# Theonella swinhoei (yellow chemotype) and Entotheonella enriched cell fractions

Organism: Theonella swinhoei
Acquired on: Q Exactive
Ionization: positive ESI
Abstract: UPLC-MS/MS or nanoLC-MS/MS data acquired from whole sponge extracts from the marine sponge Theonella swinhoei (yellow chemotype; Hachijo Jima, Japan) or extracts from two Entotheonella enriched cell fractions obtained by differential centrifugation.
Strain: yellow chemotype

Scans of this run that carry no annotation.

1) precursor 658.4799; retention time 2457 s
BIG PEAKS (over 30%) at m/z 117.0913; 149.0233.
MID-SIZE PEAKS (10 to 30%) at m/z 99.0809; 101.0602; 105.0339; 115.0756; 211.9763; 227.2005; 307.0987; 342.9897.
SMALL PEAKS (up to 10%) at m/z 97.0653; 109.1016; 150.0267; 167.0340; 175.1330; 193.9656; 238.9637; 271.9428; 289.0881; 317.0106; 324.9792; 351.0885.

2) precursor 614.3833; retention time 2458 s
BIG PEAKS (over 30%) at m/z 105.0339; 149.0233; 319.0106; 342.9899; 344.9899.
MID-SIZE PEAKS (10 to 30%) at m/z 196.9740; 235.0264; 238.9635; 249.0416; 257.0103; 263.0574; 289.0891; 291.0886; 307.0992; 317.0105; 321.0065; 324.9798; 326.9792; 337.0209; 341.9925; 346.9862; 351.0894.

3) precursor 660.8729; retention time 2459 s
BIG PEAKS (over 30%) at m/z 117.0913; 149.0233; 227.2004; 271.9430.
MID-SIZE PEAKS (10 to 30%) at m/z 99.0809; 105.0339; 115.0756; 175.1329; 193.9659; 197.1535; 211.9765; 289.9536; 307.0986; 316.9402; 333.9433.
SMALL PEAKS (up to 10%) at m/z 97.0653; 101.0602; 150.0266; 238.9635; 242.0026; 315.9325; 342.9898.

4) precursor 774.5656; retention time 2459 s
BIG PEAKS (over 30%) at m/z 233.1738; 242.0027; 285.9907; 288.0085; 288.0794; 306.0902; 323.0928; 324.1014; 329.1769; 338.1316; 351.0894; 418.2166; 445.8312; 477.1947; 489.8204; 490.8268.
MID-SIZE PEAKS (10 to 30%) at m/z 262.1012; 269.9963; 307.0977; 382.1222; 398.1172; 703.9573.

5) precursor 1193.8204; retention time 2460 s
BIG PEAKS (over 30%) at m/z 149.0233; 301.1407; 413.2659.
MID-SIZE PEAKS (10 to 30%) at m/z 150.0267; 171.0052; 189.0158; 414.2691.
SMALL PEAKS (up to 10%) at m/z 167.0340; 302.1439.

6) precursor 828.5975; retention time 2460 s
BIG PEAKS (over 30%) at m/z 149.0234.
MID-SIZE PEAKS (10 to 30%) at m/z 150.0267; 167.0339.
SMALL PEAKS (up to 10%) at m/z 193.9662; 211.9767; 266.9585; 379.0832.

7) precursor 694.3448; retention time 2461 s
BIG PEAKS (over 30%) at m/z 117.0913; 149.0233; 328.9037; 356.8983; 372.8937; 382.8780; 383.8852.
MID-SIZE PEAKS (10 to 30%) at m/z 115.0757; 175.1330; 236.8777; 252.8723; 254.8884; 256.9451; 265.9503; 310.8925; 337.0020; 339.0179; 354.8793; 355.8910; 373.8981; 384.8900; 502.8992.

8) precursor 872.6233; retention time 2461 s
BIG PEAKS (over 30%) at m/z 149.0233.
MID-SIZE PEAKS (10 to 30%) at m/z 71.0863; 167.0339.
SMALL PEAKS (up to 10%) at m/z 105.0339; 150.0266; 193.9659; 211.9765; 235.9769; 253.9874; 520.2999.

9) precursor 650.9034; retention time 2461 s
BIG PEAKS (over 30%) at m/z 149.0234.
MID-SIZE PEAKS (10 to 30%) at m/z 115.0757; 117.0913; 193.9660; 211.9765; 249.9922; 295.9974; 306.0905.
SMALL PEAKS (up to 10%) at m/z 99.0810; 105.0339; 150.0267; 165.9711; 167.0339; 206.0027; 252.0074; 268.0026; 294.9894; 307.0976; 323.0936; 324.1011; 342.9898; 383.8857.

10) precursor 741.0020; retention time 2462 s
BIG PEAKS (over 30%) at m/z 115.0757; 117.0913; 149.0234; 193.9661; 211.9767; 242.0024; 329.1770.
MID-SIZE PEAKS (10 to 30%) at m/z 105.0339; 150.0267; 175.1328; 226.0078; 227.2005; 244.0181; 285.9912; 308.1422; 310.1584; 311.1648; 311.2942; 323.0936; 330.1797; 347.1876; 477.1930.

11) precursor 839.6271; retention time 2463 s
BIG PEAKS (over 30%) at m/z 149.0234.
MID-SIZE PEAKS (10 to 30%) at m/z 167.0339; 255.2318.
SMALL PEAKS (up to 10%) at m/z 117.0913; 150.0266; 171.1380; 175.1330; 193.9660; 199.1693; 211.9766; 227.2005.

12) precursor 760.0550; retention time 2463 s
BIG PEAKS (over 30%) at m/z 227.2003; 233.1747; 308.1425; 329.1769; 354.3719.
MID-SIZE PEAKS (10 to 30%) at m/z 211.9763; 221.0809; 228.2038; 299.0617; 307.0989; 307.2639; 310.1586; 313.9863; 342.9908; 347.1886; 353.1278; 359.0275; 371.1798; 437.1033; 447.2906; 737.5004; 758.0173.

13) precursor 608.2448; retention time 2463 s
BIG PEAKS (over 30%) at m/z 229.0086; 311.2941.
MID-SIZE PEAKS (10 to 30%) at m/z 227.0130; 227.2004; 266.9585; 357.0180; 359.0138; 368.3520.
SMALL PEAKS (up to 10%) at m/z 211.9764; 230.0118; 233.1745; 283.2628; 288.0798; 295.9979; 306.0905; 307.0981; 323.0937; 324.0997; 335.1163; 351.0887; 353.1273; 355.0699.

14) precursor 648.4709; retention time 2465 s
BIG PEAKS (over 30%) at m/z 115.0757; 117.0913; 149.0233.
MID-SIZE PEAKS (10 to 30%) at m/z 97.0653; 99.0809; 157.1223; 175.1330; 211.9764; 295.9975.
SMALL PEAKS (up to 10%) at m/z 101.0601; 101.0966; 105.0339; 109.1016; 127.1119; 150.0267; 167.0339; 193.9659; 249.9920; 252.0076; 268.0025; 307.0986; 342.9903.

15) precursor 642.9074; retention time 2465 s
BIG PEAKS (over 30%) at m/z 193.9661; 211.9766.
MID-SIZE PEAKS (10 to 30%) at m/z 105.0339; 115.0757; 117.0913; 149.0232; 165.9712; 212.9801; 226.0078; 242.0022; 269.9969; 285.9914; 288.0798; 306.0904; 323.0935; 324.1003; 338.1322.
SMALL PEAKS (up to 10%) at m/z 99.0808; 180.0571; 244.0182; 262.1011; 288.0079.

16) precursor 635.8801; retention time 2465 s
BIG PEAKS (over 30%) at m/z 117.0913; 149.0233; 193.9660; 211.9766; 266.9584; 311.2942.
MID-SIZE PEAKS (10 to 30%) at m/z 89.0603; 99.0809; 115.0757; 175.1329; 199.1694; 221.9608; 239.9712; 242.0023; 267.9601; 285.9922; 306.0902; 312.2976; 323.0934; 324.1009; 338.1314; 379.0837.

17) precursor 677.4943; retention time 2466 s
BIG PEAKS (over 30%) at m/z 117.0913; 149.0233.
MID-SIZE PEAKS (10 to 30%) at m/z 99.0809; 115.0757; 150.0267; 197.1536; 227.2004; 288.2894.
SMALL PEAKS (up to 10%) at m/z 97.0653; 101.0601; 105.0339; 113.0600; 127.1118; 133.0860; 157.1223; 167.0338; 175.1329; 211.9760; 238.9634; 284.2943; 285.2978; 520.2996.

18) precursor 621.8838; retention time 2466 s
BIG PEAKS (over 30%) at m/z 193.9660; 211.9765; 242.0022; 323.0937.
MID-SIZE PEAKS (10 to 30%) at m/z 105.0338; 165.9712; 212.9802; 226.0078; 244.0183; 262.1014; 269.9969; 278.0961; 285.9916; 288.0080; 288.0798; 305.0822; 306.0904; 324.0997; 338.1324.
SMALL PEAKS (up to 10%) at m/z 194.9696; 307.0972; 351.0886.

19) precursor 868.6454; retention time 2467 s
BIG PEAKS (over 30%) at m/z 149.0233; 211.9766.
MID-SIZE PEAKS (10 to 30%) at m/z 167.0339; 193.9661.
SMALL PEAKS (up to 10%) at m/z 150.0267; 175.1329; 311.9016; 324.1015; 337.8807; 355.8923; 499.3896.

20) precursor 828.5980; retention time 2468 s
BIG PEAKS (over 30%) at m/z 149.0233.
MID-SIZE PEAKS (10 to 30%) at m/z 71.0863; 167.0338.
SMALL PEAKS (up to 10%) at m/z 150.0266.

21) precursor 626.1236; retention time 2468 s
BIG PEAKS (over 30%) at m/z 149.0234; 193.9659; 211.9765; 227.2005.
MID-SIZE PEAKS (10 to 30%) at m/z 175.1330; 194.9718; 212.9809; 238.9638; 242.0025; 249.9563; 266.9585; 306.0890; 307.0979; 323.0938; 324.0993; 351.0887; 383.8859.
SMALL PEAKS (up to 10%) at m/z 236.1646; 269.9967; 285.9912; 289.0867; 355.0695.

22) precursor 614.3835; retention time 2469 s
BIG PEAKS (over 30%) at m/z 105.0339; 149.0234; 319.0108; 342.9900; 344.9905.
MID-SIZE PEAKS (10 to 30%) at m/z 196.9743; 235.0262; 249.0419; 257.0105; 263.0576; 289.0890; 307.0991; 316.0136; 317.0105; 321.0066; 324.9800; 326.9803; 337.0216; 341.9931; 346.9857; 351.0904; 437.1055.

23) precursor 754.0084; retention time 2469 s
BIG PEAKS (over 30%) at m/z 149.0233; 199.1692; 200.1726; 227.2004; 228.2039.
MID-SIZE PEAKS (10 to 30%) at m/z 105.0339; 115.0757; 117.0913; 193.9660; 211.9764; 336.1737; 337.1814; 355.1925.
SMALL PEAKS (up to 10%) at m/z 150.0267; 167.0339; 175.1329; 242.0026; 307.0990; 311.2939; 334.1566; 338.1845; 342.9893.

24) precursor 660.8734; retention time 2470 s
BIG PEAKS (over 30%) at m/z 117.0913; 149.0234; 271.9431.
MID-SIZE PEAKS (10 to 30%) at m/z 99.0810; 101.0601; 105.0339; 115.0757; 175.1330; 193.9661; 211.9765; 227.2004; 242.0022; 289.9537; 307.0987; 316.9402; 333.9438; 342.9902.
SMALL PEAKS (up to 10%) at m/z 97.0653; 150.0268; 197.1537; 315.9330; 351.0885.

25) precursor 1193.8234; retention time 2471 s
BIG PEAKS (over 30%) at m/z 149.0233; 301.1407; 413.2658.
MID-SIZE PEAKS (10 to 30%) at m/z 150.0266; 189.0157; 414.2689.
SMALL PEAKS (up to 10%) at m/z 151.0281; 167.0338; 171.0051; 302.1439.

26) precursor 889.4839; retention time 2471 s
BIG PEAKS (over 30%) at m/z 149.0234.
MID-SIZE PEAKS (10 to 30%) at m/z 356.8983; 372.8936; 382.8778; 383.8853; 499.3894.
SMALL PEAKS (up to 10%) at m/z 150.0268; 165.0183; 167.0339; 207.0650; 236.8777; 252.8726; 254.8884; 256.9449; 328.9036; 337.0015; 355.8908; 373.8980; 384.8900; 485.0198; 500.3911; 502.8988.

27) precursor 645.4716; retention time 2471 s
BIG PEAKS (over 30%) at m/z 149.0234; 193.9662; 211.9766.
MID-SIZE PEAKS (10 to 30%) at m/z 165.9712; 175.1330; 194.9694; 212.9803; 226.0081; 242.0024; 269.9966; 285.9919; 288.0083; 288.0801; 305.0817; 306.0902; 307.0958; 323.0938; 324.1002.
SMALL PEAKS (up to 10%) at m/z 183.9818; 244.0185; 271.0019; 289.0847.

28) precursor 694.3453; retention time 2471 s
BIG PEAKS (over 30%) at m/z 115.0757; 117.0913; 149.0233; 328.9037; 356.8983; 372.8936; 382.8781; 383.8852.
MID-SIZE PEAKS (10 to 30%) at m/z 99.0809; 157.1222; 175.1329; 227.2003; 252.8723; 254.8882; 256.9451; 337.0013; 355.8908; 373.8976; 384.8889; 502.8996.
SMALL PEAKS (up to 10%) at m/z 236.8778; 310.8930.

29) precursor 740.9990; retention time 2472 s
BIG PEAKS (over 30%) at m/z 149.0233; 193.9660; 211.9766; 310.1584; 329.1769; 347.1877; 477.1930.
MID-SIZE PEAKS (10 to 30%) at m/z 115.0757; 117.0913; 226.0078; 226.0650; 240.0806; 242.0022; 244.0180; 254.0966; 269.9966; 285.9915; 308.1409; 311.1642; 323.0939; 330.1801; 338.1324.

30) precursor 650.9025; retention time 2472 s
BIG PEAKS (over 30%) at m/z 149.0234.
MID-SIZE PEAKS (10 to 30%) at m/z 115.0757; 117.0913; 211.9765; 295.9975.
SMALL PEAKS (up to 10%) at m/z 97.0653; 99.0809; 105.0339; 150.0267; 157.1223; 167.0338; 171.1379; 175.1329; 193.9659; 206.0024; 227.2005; 247.9763; 249.9920; 252.0076; 268.0026; 306.0906; 307.0981.

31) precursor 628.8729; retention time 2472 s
BIG PEAKS (over 30%) at m/z 149.0234; 211.9763; 227.2005.
MID-SIZE PEAKS (10 to 30%) at m/z 87.0447; 105.0339; 115.0757; 117.0913; 124.0396; 127.1120; 193.9656; 249.9563.
SMALL PEAKS (up to 10%) at m/z 97.0653; 99.0810; 109.1016; 150.0267; 212.9826; 227.0130; 228.2039; 238.9639; 242.0023; 307.0988; 351.0885.

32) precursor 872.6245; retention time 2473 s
BIG PEAKS (over 30%) at m/z 149.0233.
MID-SIZE PEAKS (10 to 30%) at m/z 71.0863; 167.0339.
SMALL PEAKS (up to 10%) at m/z 74.0607; 150.0266; 211.9765; 235.9769.

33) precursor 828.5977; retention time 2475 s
BIG PEAKS (over 30%) at m/z 149.0234.
MID-SIZE PEAKS (10 to 30%) at m/z 150.0265; 167.0339.
SMALL PEAKS (up to 10%) at m/z 135.0806; 193.9660; 211.9765; 266.9585; 379.0837.

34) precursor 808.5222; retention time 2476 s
BIG PEAKS (over 30%) at m/z 149.0233; 306.1020; 316.0136; 319.0108; 341.9928; 342.9922; 344.9901; 350.0915.
MID-SIZE PEAKS (10 to 30%) at m/z 193.9771; 211.9889; 263.0575; 307.1010; 317.0127; 321.0064; 323.9820; 324.1123; 324.9803; 334.0240; 351.0905; 416.1472; 436.1073; 437.1069.

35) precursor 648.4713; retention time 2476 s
BIG PEAKS (over 30%) at m/z 117.0913; 149.0233.
MID-SIZE PEAKS (10 to 30%) at m/z 99.0809; 115.0757; 175.1329; 211.9764; 295.9974.
SMALL PEAKS (up to 10%) at m/z 97.0653; 101.0602; 101.0965; 105.0339; 109.1016; 127.1119; 129.0547; 150.0269; 157.1223; 167.0339; 193.9659; 249.9919; 252.0076; 268.0022; 307.0989.

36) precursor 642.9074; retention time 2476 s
BIG PEAKS (over 30%) at m/z 193.9661; 211.9765.
MID-SIZE PEAKS (10 to 30%) at m/z 105.0338; 117.0912; 149.0233; 165.9710; 212.9801; 226.0077; 242.0021; 262.1013; 269.9965; 285.9914; 288.0797; 306.0908; 323.0933; 324.1001; 338.1325.
SMALL PEAKS (up to 10%) at m/z 115.0756; 193.9917; 194.9695; 244.0182; 246.0331.

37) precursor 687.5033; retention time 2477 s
BIG PEAKS (over 30%) at m/z 223.0633; 225.0421; 285.0093; 298.3099; 299.0612; 355.0694; 356.0701; 359.0280; 360.0283; 361.0267; 372.8932; 383.8842.
MID-SIZE PEAKS (10 to 30%) at m/z 193.9659; 211.9765; 233.1748; 286.0107; 295.9974; 328.9038; 356.8977; 357.0671; 373.8966; 382.8778.

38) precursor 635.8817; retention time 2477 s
BIG PEAKS (over 30%) at m/z 149.0233; 193.9659; 211.9765; 266.9583.
MID-SIZE PEAKS (10 to 30%) at m/z 115.0756; 117.0912; 221.9608; 226.0074; 239.9708; 242.0021; 267.9608; 269.9968; 285.9925; 306.0910; 311.2940; 323.0938; 324.1005; 338.1324; 379.0834.
SMALL PEAKS (up to 10%) at m/z 248.9478; 284.9686; 288.0796.

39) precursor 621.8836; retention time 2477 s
BIG PEAKS (over 30%) at m/z 193.9660; 211.9766; 242.0022; 323.0937.
MID-SIZE PEAKS (10 to 30%) at m/z 87.0446; 105.0338; 149.0236; 165.9711; 226.0075; 244.0184; 262.1014; 269.9970; 285.9916; 288.0795; 305.0823; 306.0901; 324.1002; 338.1324.
SMALL PEAKS (up to 10%) at m/z 212.9805; 278.0956; 288.0086; 307.0973.

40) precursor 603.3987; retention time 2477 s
BIG PEAKS (over 30%) at m/z 105.0339; 149.0233; 218.9949; 319.0108; 331.1203; 342.9896; 344.9900.
MID-SIZE PEAKS (10 to 30%) at m/z 87.0446; 117.0913; 196.9740; 235.0263; 238.9636; 249.0421; 257.0101; 263.0576; 291.0886; 307.0991; 317.0105; 324.9787; 326.9796; 337.0214; 351.0891.

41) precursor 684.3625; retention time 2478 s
BIG PEAKS (over 30%) at m/z 149.0233.
MID-SIZE PEAKS (10 to 30%) at m/z 115.0757; 117.0913; 285.0094; 328.9037; 356.8983; 359.0280; 372.8937; 382.8777; 383.8851.
SMALL PEAKS (up to 10%) at m/z 99.0809; 111.0444; 129.0547; 167.0338; 167.0556; 175.1328; 223.0636; 225.0428; 252.8723; 299.0615; 355.0694; 355.8903.

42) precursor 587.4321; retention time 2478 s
BIG PEAKS (over 30%) at m/z 149.0234.
MID-SIZE PEAKS (10 to 30%) at m/z 167.0339; 227.2005.
SMALL PEAKS (up to 10%) at m/z 133.0861; 150.0268; 157.1224; 175.1330; 179.0634; 211.9765; 228.2041.

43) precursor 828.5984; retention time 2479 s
BIG PEAKS (over 30%) at m/z 149.0234.
MID-SIZE PEAKS (10 to 30%) at m/z 71.0863; 167.0340.
SMALL PEAKS (up to 10%) at m/z 150.0268.

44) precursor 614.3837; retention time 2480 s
BIG PEAKS (over 30%) at m/z 105.0339; 149.0233; 319.0108; 342.9908; 344.9902.
MID-SIZE PEAKS (10 to 30%) at m/z 196.9743; 235.0263; 249.0424; 257.0101; 263.0574; 289.0879; 291.0887; 306.1021; 307.0996; 317.0107; 321.0063; 324.9785; 326.9796; 337.0206; 341.9923; 346.9854; 437.1035.

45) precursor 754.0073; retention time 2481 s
BIG PEAKS (over 30%) at m/z 149.0233; 199.1693; 227.2005; 228.2039; 337.1814.
MID-SIZE PEAKS (10 to 30%) at m/z 105.0339; 117.0913; 171.1380; 193.9659; 200.1726; 211.9765; 255.2317; 336.1740; 355.1925.
SMALL PEAKS (up to 10%) at m/z 115.0757; 150.0266; 242.0023; 256.2348; 307.0994; 317.0102; 338.1852; 342.9894.

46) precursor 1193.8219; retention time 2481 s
BIG PEAKS (over 30%) at m/z 301.1407; 413.2659.
MID-SIZE PEAKS (10 to 30%) at m/z 149.0233; 189.0157; 414.2690.
SMALL PEAKS (up to 10%) at m/z 150.0267; 171.0052; 302.1441; 415.2720.

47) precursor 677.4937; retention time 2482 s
BIG PEAKS (over 30%) at m/z 149.0234.
MID-SIZE PEAKS (10 to 30%) at m/z 117.0913; 150.0266.
SMALL PEAKS (up to 10%) at m/z 99.0809; 115.0757; 167.0338; 227.2005; 288.2894.

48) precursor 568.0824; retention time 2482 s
BIG PEAKS (over 30%) at m/z 149.0234; 211.9767; 227.2006; 311.2943.
MID-SIZE PEAKS (10 to 30%) at m/z 175.1330; 193.9660; 228.2040; 266.9586; 295.9973; 306.0904; 312.2977; 323.0939.
SMALL PEAKS (up to 10%) at m/z 127.1120; 157.1223; 167.0339; 179.0049; 199.1692; 212.9824; 288.0802; 307.0971; 324.1007; 425.8271.

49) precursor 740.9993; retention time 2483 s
BIG PEAKS (over 30%) at m/z 149.0233; 193.9661; 211.9766; 242.0023; 310.1584; 311.1642; 329.1770; 347.1875; 477.1930.
MID-SIZE PEAKS (10 to 30%) at m/z 117.0913; 226.0078; 226.0649; 240.0807; 244.0180; 254.0961; 268.1120; 269.9969; 285.9919; 308.1413; 312.1723; 330.1801; 338.1325.

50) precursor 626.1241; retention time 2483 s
BIG PEAKS (over 30%) at m/z 149.0234; 211.9764; 227.2005.
MID-SIZE PEAKS (10 to 30%) at m/z 175.1330; 193.9658; 242.0023; 249.9562; 307.0981.
SMALL PEAKS (up to 10%) at m/z 157.1223; 194.9723; 212.9811; 236.1646; 238.9636; 266.9586; 285.0094; 289.0870; 306.0898; 323.0937; 324.0990; 342.9904; 351.0888; 355.0695.

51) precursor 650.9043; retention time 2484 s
BIG PEAKS (over 30%) at m/z 149.0233.
MID-SIZE PEAKS (10 to 30%) at m/z 115.0756; 117.0912; 211.9765; 295.9975.
SMALL PEAKS (up to 10%) at m/z 97.0653; 99.0809; 105.0338; 150.0267; 157.1222; 165.9712; 167.0338; 175.1329; 193.9658; 249.9920; 252.0076; 268.0023; 306.0905; 307.0976; 323.0938; 324.1004; 342.9896.

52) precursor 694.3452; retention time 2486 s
BIG PEAKS (over 30%) at m/z 149.0233; 372.8933; 383.8849.
MID-SIZE PEAKS (10 to 30%) at m/z 115.0756; 117.0912; 252.8721; 254.8882; 328.9033; 355.8901; 356.8979; 373.8973; 382.8779.
SMALL PEAKS (up to 10%) at m/z 127.1120; 150.0267; 167.0339; 236.8782; 256.9451; 265.9500; 310.8929; 311.2935; 337.0015; 502.8981.

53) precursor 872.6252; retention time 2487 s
BIG PEAKS (over 30%) at m/z 149.0233.
MID-SIZE PEAKS (10 to 30%) at m/z 71.0862; 167.0338.
SMALL PEAKS (up to 10%) at m/z 105.0338; 150.0266; 211.9764; 235.9768; 253.9872.

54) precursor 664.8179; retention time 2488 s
BIG PEAKS (over 30%) at m/z 149.0234; 359.0282.
MID-SIZE PEAKS (10 to 30%) at m/z 157.1224; 175.1330.
SMALL PEAKS (up to 10%) at m/z 150.0267; 167.0340; 167.0553; 193.9658; 211.9763; 225.0426; 233.1745; 238.9633; 239.0942; 255.2314; 274.2740; 285.0093; 299.0613; 307.1004; 326.0096; 342.9929; 351.0879; 362.1385.

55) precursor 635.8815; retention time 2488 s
BIG PEAKS (over 30%) at m/z 117.0914; 149.0234; 193.9660; 211.9766; 266.9585.
MID-SIZE PEAKS (10 to 30%) at m/z 105.0338; 115.0757; 175.1331; 221.9610; 227.2003; 239.9709; 242.0022; 244.2634; 248.9475; 267.9601; 269.9974; 284.9686; 285.9926; 323.0938; 324.1004; 338.1315; 379.0836.

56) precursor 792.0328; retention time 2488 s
BIG PEAKS (over 30%) at m/z 149.0233; 357.2082.
MID-SIZE PEAKS (10 to 30%) at m/z 339.1971; 358.2113; 375.2188; 505.2243.
SMALL PEAKS (up to 10%) at m/z 117.0913; 150.0267; 167.0339; 211.9765; 340.2007; 376.2219; 506.2281.

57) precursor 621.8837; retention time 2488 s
BIG PEAKS (over 30%) at m/z 193.9661; 211.9766; 242.0021; 323.0937; 338.1327.
MID-SIZE PEAKS (10 to 30%) at m/z 105.0339; 149.0234; 165.9713; 212.9802; 226.0073; 244.0182; 262.1011; 269.9974; 285.9921; 288.0085; 288.0805; 305.0830; 306.0907; 307.0981; 324.1003.
SMALL PEAKS (up to 10%) at m/z 278.0962; 351.0877.

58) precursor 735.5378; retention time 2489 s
BIG PEAKS (over 30%) at m/z 117.0913; 149.0234.
MID-SIZE PEAKS (10 to 30%) at m/z 115.0757; 175.1328.
SMALL PEAKS (up to 10%) at m/z 105.0339; 108.0862; 109.1016; 113.0602; 127.1119; 133.0860; 150.0267; 157.1223; 167.0339; 174.9922; 211.9763; 227.0127; 227.2007; 238.9637.

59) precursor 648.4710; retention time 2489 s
BIG PEAKS (over 30%) at m/z 115.0757; 117.0913; 149.0234.
MID-SIZE PEAKS (10 to 30%) at m/z 97.0653; 99.0809; 157.1223; 175.1329; 211.9765; 249.9921; 295.9975.
SMALL PEAKS (up to 10%) at m/z 101.0602; 101.0966; 105.0339; 108.0861; 127.1120; 167.0339; 193.9660; 252.0079; 268.0027; 306.0904; 324.1015; 342.9899.

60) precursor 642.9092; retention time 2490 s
BIG PEAKS (over 30%) at m/z 193.9660; 211.9765.
MID-SIZE PEAKS (10 to 30%) at m/z 115.0756; 117.0912; 165.9712; 212.9800; 226.0075; 242.0022; 269.9970; 285.9915; 288.0802; 306.0905; 323.0936; 324.1002; 338.1323.
SMALL PEAKS (up to 10%) at m/z 105.0338; 130.1591; 194.9687; 244.0181; 255.9617; 262.1012; 288.0081.
